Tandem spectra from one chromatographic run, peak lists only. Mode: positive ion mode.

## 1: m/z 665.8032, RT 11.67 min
* [651.4359, 100]
* [409.2648, 68]
* [621.4194, 62]
* [505.3348, 58]
* [649.4091, 50]
* [554.3749, 48]
* [186.1248, 46]
* [438.2940, 46]
* [389.2462, 46]
* [447.2940, 45]
* [409.7726, 45]
* [380.2382, 43]
* [496.3186, 41]
* [475.2942, 41]
* [651.7774, 38]
* [233.1806, 36]
* [563.3834, 36]
* [452.2812, 32]

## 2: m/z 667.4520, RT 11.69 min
* [667.4505, 100]
* [601.4813, 4]
* [496.3330, 4]
* [525.3500, 4]
* [409.2674, 3]
* [175.1325, 3]
* [563.3710, 2]
* [447.2978, 2]
* [380.2484, 2]
* [438.2855, 2]
* [621.4072, 2]
* [622.4185, 2]
* [539.3533, 2]
* [649.4151, 2]
* [506.3408, 2]
* [651.4362, 2]
* [665.4121, 2]
* [233.1761, 2]

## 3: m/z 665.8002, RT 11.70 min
* [409.2704, 100]
* [438.2888, 88]
* [447.3016, 67]
* [380.2469, 67]
* [475.2870, 60]
* [389.2514, 50]
* [563.3732, 49]
* [525.3510, 46]
* [651.4332, 44]
* [467.3050, 42]
* [505.3369, 40]
* [663.4623, 39]
* [448.2956, 38]
* [496.3205, 38]
* [438.7991, 37]
* [481.3062, 37]
* [175.1339, 36]
* [313.1914, 36]

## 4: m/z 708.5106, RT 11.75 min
* [607.3910, 100]
* [663.4534, 98]
* [551.3290, 97]
* [495.2657, 53]
* [664.4562, 49]
* [608.3939, 46]
* [552.3318, 40]
* [496.2707, 20]
* [439.2018, 14]
* [609.3969, 11]
* [365.1371, 11]
* [665.4612, 10]
* [497.2781, 8]
* [553.3332, 7]
* [440.2128, 4]

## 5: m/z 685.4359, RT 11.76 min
* [685.4357, 100]

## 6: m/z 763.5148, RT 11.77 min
* [101.0715, 100]
* [164.0089, 39]
* [621.4854, 30]
* [599.5032, 20]
* [719.4612, 19]
* [763.5059, 15]
* [120.9661, 14]
* [622.4888, 12]
* [720.4620, 9]
* [600.5095, 8]
* [102.0740, 6]
* [439.2234, 5]

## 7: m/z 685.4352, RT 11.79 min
* [685.4351, 100]

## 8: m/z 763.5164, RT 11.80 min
* [101.0714, 100]
* [164.0089, 33]
* [621.4853, 31]
* [719.4622, 20]
* [763.5069, 17]
* [599.5024, 16]
* [120.9675, 14]
* [622.4908, 11]
* [600.5091, 8]
* [720.4670, 5]
* [102.0735, 5]
* [623.4924, 5]

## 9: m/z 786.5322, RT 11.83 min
* [784.4875, 100]
* [124.0872, 38]
* [184.0740, 33]
* [125.0837, 9]
* [504.2477, 9]
* [325.2097, 8]
* [185.0738, 7]
* [439.2236, 7]
* [167.9796, 6]

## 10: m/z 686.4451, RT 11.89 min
* [686.4482, 100]
* [467.3056, 4]
* [539.3560, 4]
* [409.2723, 3]
* [475.2856, 3]
* [670.7788, 3]
* [649.4114, 3]
* [533.3253, 3]
* [671.1085, 3]
* [683.4384, 3]
* [563.3823, 3]
* [568.3670, 3]
* [313.1932, 2]
* [591.3620, 2]
* [394.2419, 2]
* [481.3138, 2]
* [481.8064, 2]
* [389.2430, 2]

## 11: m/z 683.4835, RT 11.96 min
* [615.4965, 100]
* [616.4998, 37]
* [617.5052, 5]

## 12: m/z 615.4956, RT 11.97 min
* [615.4952, 100]
* [615.5817, 12]

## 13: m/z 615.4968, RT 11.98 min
* [615.4946, 100]
* [301.1059, 4]

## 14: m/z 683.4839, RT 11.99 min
* [615.4935, 100]
* [616.4986, 41]
* [617.5001, 7]
* [615.4174, 5]

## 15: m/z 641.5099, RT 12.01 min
* [641.5125, 100]
* [639.4092, 8]

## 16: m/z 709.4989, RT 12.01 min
* [641.5114, 100]
* [642.5131, 43]
* [643.5239, 9]
* [365.1348, 8]
* [607.3769, 5]
* [551.3286, 4]

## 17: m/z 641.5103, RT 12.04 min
* [641.5117, 100]
* [639.4167, 4]

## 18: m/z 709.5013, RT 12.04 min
* [641.5101, 100]
* [642.5153, 54]
* [643.5184, 11]
* [365.1366, 9]
* [706.1372, 4]

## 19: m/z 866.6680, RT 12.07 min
* [866.6686, 100]
* [863.4886, 6]
* [864.4961, 4]
* [802.5402, 3]

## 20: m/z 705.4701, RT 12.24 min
* [705.4612, 100]
* [365.1376, 50]
* [703.5502, 34]
* [641.5157, 28]
* [438.7871, 15]
* [366.1404, 14]
* [481.3096, 14]
* [690.4532, 13]
* [690.1196, 12]
* [568.3767, 11]

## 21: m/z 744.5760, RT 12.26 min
* [676.5839, 100]
* [677.5875, 46]
* [600.5087, 18]
* [678.5938, 11]
* [601.5107, 7]

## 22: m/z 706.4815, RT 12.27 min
* [706.4828, 100]
* [365.1386, 19]
* [703.5475, 9]
* [409.2661, 6]
* [704.5533, 6]
* [366.1408, 5]
* [467.3094, 5]
* [496.3267, 4]
* [607.3954, 3]
* [447.3101, 3]
* [551.3340, 3]

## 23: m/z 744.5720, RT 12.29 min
* [676.5851, 100]
* [677.5905, 42]
* [600.5087, 19]
* [678.5929, 11]
* [601.5059, 5]

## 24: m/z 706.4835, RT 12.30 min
* [706.4841, 100]
* [365.1357, 15]
* [366.1367, 5]
* [438.2876, 4]
* [351.2221, 4]
* [703.5454, 4]
* [621.4175, 4]
* [496.3362, 4]
* [409.2580, 3]
* [380.2443, 3]
* [607.3815, 3]
* [157.1050, 3]

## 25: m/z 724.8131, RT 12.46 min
* [724.8134, 100]
* [685.4412, 21]
* [706.1400, 9]
* [655.5374, 7]
* [710.1394, 6]
* [709.8010, 6]

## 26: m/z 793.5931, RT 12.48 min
* [793.5926, 100]
* [513.3546, 13]
* [195.0020, 11]
* [514.3596, 7]
* [195.0991, 7]
* [491.3781, 6]
* [791.4856, 6]
* [621.4833, 5]
* [619.4735, 5]

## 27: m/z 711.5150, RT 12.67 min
* [643.5275, 100]
* [644.5314, 40]
* [645.5331, 12]

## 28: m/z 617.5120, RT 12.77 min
* [617.5111, 100]
* [540.0059, 39]
* [477.9866, 21]
* [558.0173, 13]
* [455.9883, 13]
* [393.9828, 11]
* [335.2571, 7]
* [413.9794, 7]
* [339.2848, 7]
* [541.0085, 6]

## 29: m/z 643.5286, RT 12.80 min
* [643.5283, 100]
* [640.4153, 14]
* [339.2889, 6]

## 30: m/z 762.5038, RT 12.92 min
* [762.5021, 100]
* [457.2328, 98]
* [164.0092, 83]
* [621.4845, 81]
* [599.5039, 39]
* [719.4639, 37]
* [120.9663, 33]
* [622.4911, 33]
* [720.4655, 25]
* [439.2213, 18]
* [458.2406, 15]
* [600.5022, 14]
* [426.2387, 12]
* [337.2727, 9]
* [145.9987, 8]
* [639.4963, 7]
* [328.2560, 6]
* [759.6148, 6]

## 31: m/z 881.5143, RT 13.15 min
* [283.0189, 100]
* [879.4957, 72]
* [286.9906, 57]
* [881.5139, 35]
* [599.5043, 14]
* [600.5084, 13]
* [305.0003, 7]
* [621.4877, 5]
* [601.5128, 5]
* [284.0221, 5]
* [287.9944, 5]

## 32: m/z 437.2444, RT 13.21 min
* [154.9423, 100]
* [172.9523, 98]
* [136.9312, 79]
* [190.9631, 74]
* [316.9915, 61]
* [298.9809, 51]
* [238.9622, 31]
* [214.9635, 23]
* [228.9756, 23]
* [246.9908, 23]
* [335.0053, 22]
* [337.2099, 20]
* [210.9692, 19]
* [256.9748, 16]
* [81.0710, 14]
* [95.0872, 14]
* [313.2748, 13]
* [280.9760, 12]

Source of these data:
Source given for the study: food metagenome
Instrument: maXis
Preparation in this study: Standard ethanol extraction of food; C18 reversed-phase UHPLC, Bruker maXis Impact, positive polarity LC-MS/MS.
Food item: dried chickpea snack
Material: food
Method: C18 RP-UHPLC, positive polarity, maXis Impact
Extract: ethanol
Data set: GFOP - Food - Plate9 complex
Keywords: Global FoodOmics, GFOP, food, complex, metabolome, microbiome
MassIVE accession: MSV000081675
